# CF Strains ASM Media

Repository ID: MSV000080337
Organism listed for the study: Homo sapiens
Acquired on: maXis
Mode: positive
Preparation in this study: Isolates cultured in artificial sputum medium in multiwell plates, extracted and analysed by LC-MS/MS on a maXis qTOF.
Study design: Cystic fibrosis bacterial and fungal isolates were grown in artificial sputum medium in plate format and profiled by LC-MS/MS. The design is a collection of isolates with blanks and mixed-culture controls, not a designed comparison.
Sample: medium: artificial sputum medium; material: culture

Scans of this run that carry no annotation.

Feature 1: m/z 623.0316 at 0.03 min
125.9903:6,267.9435:5,269.9318:10,287.9476:6,289.9440:6,291.9398:6,309.9565:6,311.9452:8,329.9607:7,331.9532:5,351.9579:9,353.9557:8,373.9639:7,393.9684:20,411.9799:7,413.9758:8,415.9726:11,455.9861:17,457.9793:7,475.9922:22,477.0024:5,477.9874:30,478.9765:6,540.0053:100,541.0091:16,558.0197:42,559.0196:5,623.0327:64

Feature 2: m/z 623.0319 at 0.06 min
125.9895:4,168.0008:4,268.9862:5,274.9327:4,289.9435:9,290.0021:5,290.9272:4,291.9370:4,331.9537:10,351.9560:10,352.9401:4,353.9580:7,373.9682:8,393.9710:25,396.9506:4,413.9799:15,415.9736:12,455.9841:17,457.9776:6,475.9917:17,477.9859:35,494.0014:5,540.0062:80,541.0138:7,542.0229:4,558.0155:21,559.0255:7,623.0310:100

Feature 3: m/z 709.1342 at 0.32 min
88.1123:12,112.8956:8,164.9263:4,220.0651:4,338.1528:6,340.7914:5,380.7935:5,381.8681:5,433.0111:5,540.0009:4,558.0042:4,622.0283:100,623.0292:28,624.0577:4

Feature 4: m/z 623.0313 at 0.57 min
125.9900:9,269.9341:8,274.9334:10,289.9445:8,291.9391:6,331.9533:12,349.9567:6,351.9640:7,373.9648:7,393.9694:23,395.9709:9,411.9736:5,413.9760:20,414.9608:6,415.9682:9,416.9541:5,455.9860:17,457.9879:8,475.9937:19,477.9904:40,478.9917:5,540.0053:88,541.0107:11,542.0158:5,558.0161:35,559.0133:5,602.0027:5,623.0308:100

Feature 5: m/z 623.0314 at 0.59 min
186.9675:4,267.9391:4,270.9833:5,287.9519:7,289.9434:8,292.9240:9,311.9499:8,316.9374:5,331.9540:10,351.9579:7,353.9541:7,371.9703:11,373.9663:7,391.9756:6,393.9693:19,395.9671:7,413.9759:11,415.9784:8,455.9873:12,457.9835:9,475.9980:20,477.9885:36,478.9804:5,540.0059:79,541.0082:20,558.0174:19,602.0244:4,623.0319:100

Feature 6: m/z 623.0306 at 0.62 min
125.9889:10,243.9384:6,269.9395:8,287.9467:6,288.9319:5,289.9445:6,292.9258:5,309.9517:6,329.9513:5,331.9532:8,351.9592:12,352.9437:6,353.9549:6,393.9686:13,395.9659:6,411.9766:5,413.9767:10,415.9703:9,455.9845:27,457.9787:5,475.9920:21,477.9869:51,494.0085:6,540.0057:70,541.0044:11,542.0090:5,558.0168:32,623.0312:100

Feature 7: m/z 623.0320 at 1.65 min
105.9853:6,123.9943:8,168.0017:8,269.9344:7,287.9476:7,289.9423:9,290.9308:6,291.9348:7,309.9470:7,311.9504:10,329.9592:6,331.9544:15,351.9599:16,353.9519:9,393.9698:25,411.9889:6,413.9791:9,415.9727:20,455.9857:25,457.9835:13,475.9917:16,477.9884:49,478.9926:6,519.9966:6,540.0058:73,541.0086:13,558.0156:34,623.0316:100

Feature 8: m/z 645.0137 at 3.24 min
106.0483:58,133.0915:51,136.0757:53,137.0676:52,166.0518:77,166.0877:52,168.0739:70,187.1471:57,226.1234:49,266.2023:49,270.1413:54,277.1421:48,298.1771:64,380.9247:54,385.2122:48,387.2476:50,397.2039:53,412.1594:51,427.2433:49,440.1217:55,472.2417:50,529.6932:54,542.3218:50,564.2129:58,641.6669:53,642.3242:65,643.3180:94,645.0150:100

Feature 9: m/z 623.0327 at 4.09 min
168.0007:6,245.9354:6,269.9376:5,270.0026:6,288.9269:6,292.9196:8,309.9510:6,311.9498:9,331.9503:13,333.9518:6,351.9589:9,353.9597:8,371.9644:9,393.9679:25,413.9717:12,415.9735:26,455.9856:20,456.9936:9,457.9825:9,475.9951:31,477.9887:33,495.9965:5,540.0063:100,540.0773:8,541.0090:13,558.0180:25,559.0103:8,623.0312:94

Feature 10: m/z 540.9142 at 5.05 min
153.0015:27,154.0036:7,173.0979:7,200.9534:19,202.9503:24,203.9559:7,209.0549:10,210.0672:44,232.9213:6,275.0303:9,285.1987:8,298.1773:6,352.9475:83,353.9497:16,354.9451:65,355.0103:7,355.9491:23,379.0334:100,380.0382:24,381.0303:66,382.0341:22,442.9235:10,444.9333:11,447.9269:7,460.9479:6,461.9481:8,538.9144:20,540.9119:49

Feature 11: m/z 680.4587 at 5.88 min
118.0939:15,146.0612:16,173.0531:22,184.9938:14,265.1004:12,276.0211:13,339.0427:12,369.1407:19,410.2160:13,410.2885:14,422.0404:11,431.0025:13,432.0514:13,437.1986:24,454.1860:13,467.9987:12,471.1261:12,483.9275:16,493.9493:11,494.9969:12,500.2918:15,511.1907:13,569.0436:14,587.8756:14,622.0298:11,625.2957:16,677.4144:19,680.4583:100

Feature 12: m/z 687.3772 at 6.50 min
191.1031:17,211.7714:9,271.7712:11,293.9328:10,301.1334:9,308.3409:10,315.7007:11,319.1432:9,323.1593:16,323.2081:9,325.1695:10,335.1477:28,336.1614:12,341.8091:10,353.1671:22,353.2336:9,354.1647:18,391.2564:10,402.1364:10,405.0797:11,407.1147:10,409.1894:100,410.1906:22,410.2613:12,428.1689:9,540.2552:10,595.3335:10,643.4012:9

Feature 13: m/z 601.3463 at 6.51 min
101.0663:11,142.9456:7,172.0508:9,187.1419:7,218.0895:9,227.0633:8,264.9555:8,275.1505:6,282.2790:8,285.1922:7,298.1500:7,301.1817:6,314.1520:6,322.2689:8,323.1577:100,323.2688:12,324.1593:31,339.2376:7,339.2911:9,340.2871:7,360.2623:7,365.1385:8,383.1632:7,430.1868:6,435.1031:7,437.0500:8,557.0218:8,599.3508:7

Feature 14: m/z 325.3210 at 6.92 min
84.0697:4,91.0570:5,111.0874:5,121.0636:5,125.1127:4,129.0951:2,141.1048:6,155.1207:3,160.0390:4,162.0572:4,172.0403:5,172.0742:7,183.1415:5,186.0964:4,190.0274:4,199.8406:5,199.8716:3,220.9671:5,221.2331:5,247.2356:6,281.2945:11,300.8817:4,307.3015:4,310.3093:5,311.3396:6,323.7372:4,325.3185:100

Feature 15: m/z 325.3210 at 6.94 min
67.9714:9,83.0557:9,97.0755:9,98.0827:12,111.0875:7,112.0934:8,125.0571:7,125.1087:10,125.1260:9,141.0996:6,145.0495:8,150.0915:7,155.1207:9,172.0716:11,175.0703:9,179.9701:8,197.1631:9,212.1823:6,215.0324:8,237.0528:9,246.9855:6,266.0113:7,280.1887:9,280.8712:7,281.2930:15,282.3023:8,293.2208:8,325.3202:100

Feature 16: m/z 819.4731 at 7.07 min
146.9875:5,184.0733:37,195.0999:4,200.0765:7,255.2129:6,261.0286:5,286.8593:5,290.9646:8,319.1108:6,321.1420:6,322.1471:9,379.2853:5,389.4767:6,395.1860:5,418.8941:6,421.2303:100,421.2838:15,422.1512:5,422.2325:29,422.3799:6,424.7201:5,442.3140:4,461.2634:8,482.9665:5,635.5734:6,676.6187:5,677.9068:5,704.5707:5

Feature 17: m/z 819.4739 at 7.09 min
80.9459:10,86.0994:7,104.1063:11,184.0710:75,184.1110:11,220.9579:9,227.1978:11,291.0256:10,339.2847:11,371.1605:8,401.7093:9,421.2313:100,422.2386:21,423.2294:9,470.3804:9,505.2846:7,602.3320:8,623.0367:8,627.4506:8,670.7675:8,672.9935:10,675.6572:11,684.0643:10,697.0926:9,770.6416:8,795.1812:9,811.6452:9,817.6952:8

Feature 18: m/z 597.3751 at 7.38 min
105.0660:9,131.0721:8,134.0843:9,134.9466:8,173.1006:11,182.1931:10,203.0826:9,220.9523:10,239.1202:9,240.9157:9,248.1335:13,253.9635:9,300.1683:10,301.1407:29,315.1181:8,317.1151:9,317.1576:10,319.2222:100,319.2633:25,320.2270:30,321.2340:11,341.2150:10,364.9182:9,372.2149:10,396.1473:10,500.1552:8,503.3880:9,595.3840:35

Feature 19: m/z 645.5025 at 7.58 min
144.0073:9,157.1623:6,183.1116:7,193.0479:7,229.1496:9,265.1622:7,283.2781:8,289.8873:8,321.2592:7,323.2518:8,341.2049:12,343.1808:7,343.2183:7,344.2198:6,345.1440:6,345.2370:100,346.2422:49,347.2487:14,347.4288:9,348.2122:12,349.2728:7,351.1515:7,351.2222:7,375.1656:6,417.2763:6,465.2467:10,625.3958:7,643.9893:7

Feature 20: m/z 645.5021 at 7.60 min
89.0591:10,156.1620:8,179.0323:8,181.0836:8,182.0532:8,182.1471:8,188.0673:9,209.1840:9,221.2267:8,244.1007:10,244.2902:12,281.1007:9,298.1632:11,305.0053:8,308.2216:8,316.0887:9,323.2562:12,330.0694:10,345.1684:9,345.2368:100,346.2372:21,347.2592:14,350.3046:9,381.2233:8,397.1879:8,585.4830:8,603.3860:10,611.3126:9

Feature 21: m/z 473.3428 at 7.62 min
83.0847:14,129.0792:14,130.9947:15,156.0654:13,168.0870:9,174.0066:8,174.9966:12,202.0583:7,212.9445:12,213.0793:11,218.1569:8,241.1255:13,251.0950:8,255.2131:8,260.1367:13,308.1139:7,321.2204:9,324.2201:7,337.1792:7,353.1999:7,359.2479:11,361.2287:13,378.3223:11,397.1635:12,425.2778:7,447.2993:8,451.2093:9,473.3443:100

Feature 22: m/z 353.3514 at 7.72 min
97.0618:14,121.0657:15,125.1037:8,137.1306:10,147.1157:8,148.0890:11,152.0363:6,182.1151:11,184.0733:8,202.0412:10,245.2265:8,247.1166:9,264.2729:17,296.2923:10,303.8506:9,309.3249:9,310.3090:9,310.3385:9,336.3437:7,339.3508:12,350.6675:8,353.3496:100

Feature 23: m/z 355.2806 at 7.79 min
86.0977:12,90.9489:6,91.0589:11,117.0509:6,123.0599:10,124.1163:9,140.9490:7,141.1243:12,155.1132:11,156.1126:12,193.0647:11,195.1168:7,197.1659:12,253.2575:13,258.0665:10,281.2345:13,298.1671:9,309.3329:10,310.3232:7,321.3309:11,339.3473:9,353.3528:100,355.2832:11

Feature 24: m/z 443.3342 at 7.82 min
77.0381:14,102.0900:10,111.0435:13,111.0834:13,128.1054:12,133.0894:14,142.9466:13,181.1225:12,194.1240:13,208.1420:10,215.7589:13,226.1715:14,227.1471:12,253.2543:13,254.0331:12,280.1488:11,284.2625:10,315.8278:10,316.9699:12,317.1327:10,336.3184:11,355.2090:11,357.2350:10,371.1992:14,386.2238:13,412.3011:11,441.2072:11,443.3357:100

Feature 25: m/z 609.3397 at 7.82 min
104.1044:11,142.9503:10,173.0168:10,184.0832:9,203.1052:9,209.0809:10,230.1621:12,233.0391:8,242.9378:10,307.2387:11,311.2149:10,313.2823:8,315.2275:8,319.2567:8,321.2393:24,322.2937:13,342.1766:11,343.2156:18,372.1880:8,425.2697:8,425.3968:10,439.1219:10,467.3636:10,467.4022:14,469.2090:10,606.4574:8,607.4173:10,609.3395:100

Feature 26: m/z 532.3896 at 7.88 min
97.0678:24,108.0857:58,115.0744:26,117.0934:29,140.1078:22,157.1221:29,167.1375:23,173.0118:28,179.1365:41,190.1646:27,191.0071:28,193.1367:24,201.1074:28,223.1267:29,233.1743:28,242.9722:38,249.9312:23,251.1836:31,271.2245:30,284.8937:22,290.2145:23,314.1875:27,400.8183:27,411.2931:31,470.3058:26,484.3403:25,529.3788:29,532.3911:100

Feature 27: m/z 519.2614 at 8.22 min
82.9434:11,118.9707:10,123.1173:14,133.0963:13,164.9294:8,181.0759:8,209.1499:12,251.0447:13,259.0735:10,269.0450:7,294.0078:10,307.1172:13,308.1105:19,311.0626:8,319.1290:8,329.1209:9,363.1605:16,373.1820:9,374.1735:9,385.3025:7,404.2319:8,406.2007:8,407.1708:11,441.7921:11,456.1550:13,462.3320:8,516.3557:12,519.2627:100

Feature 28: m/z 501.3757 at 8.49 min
80.0524:15,111.0749:11,121.0613:12,140.9607:10,149.0582:8,172.0090:11,198.0796:12,199.9754:8,220.1580:7,221.0881:11,223.0581:17,228.0167:11,231.0797:9,231.2490:11,233.0906:9,239.0555:8,241.0682:11,251.9935:9,264.0307:13,265.1236:8,280.1919:9,284.2896:12,340.2743:8,397.2953:8,425.3105:10,494.2507:9,499.3728:9,501.3760:100

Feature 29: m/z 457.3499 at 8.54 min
93.0692:12,111.0435:9,142.0579:12,166.0570:9,168.0431:8,169.0444:10,199.1301:10,203.1107:7,204.1802:11,213.2404:10,245.1176:8,259.2365:9,261.1861:10,280.2950:9,309.1649:12,311.2481:8,320.6931:11,339.1604:10,343.0926:16,343.2104:11,352.2588:8,369.9591:7,382.3345:8,391.8067:8,395.2928:9,432.2752:9,455.2295:7,457.3479:100

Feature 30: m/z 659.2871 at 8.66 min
136.0621:10,201.9569:12,251.0451:10,252.9733:12,261.1642:10,264.2283:10,267.1239:10,272.1191:13,288.1949:13,292.1534:10,292.3030:13,311.1892:10,317.2288:12,333.0641:13,395.0922:10,446.2706:10,461.2732:12,484.9664:11,496.2823:10,527.2179:9,551.3554:18,582.2527:11,582.3289:10,615.4008:9,639.3056:11,656.9916:10,657.4177:18,659.2864:100
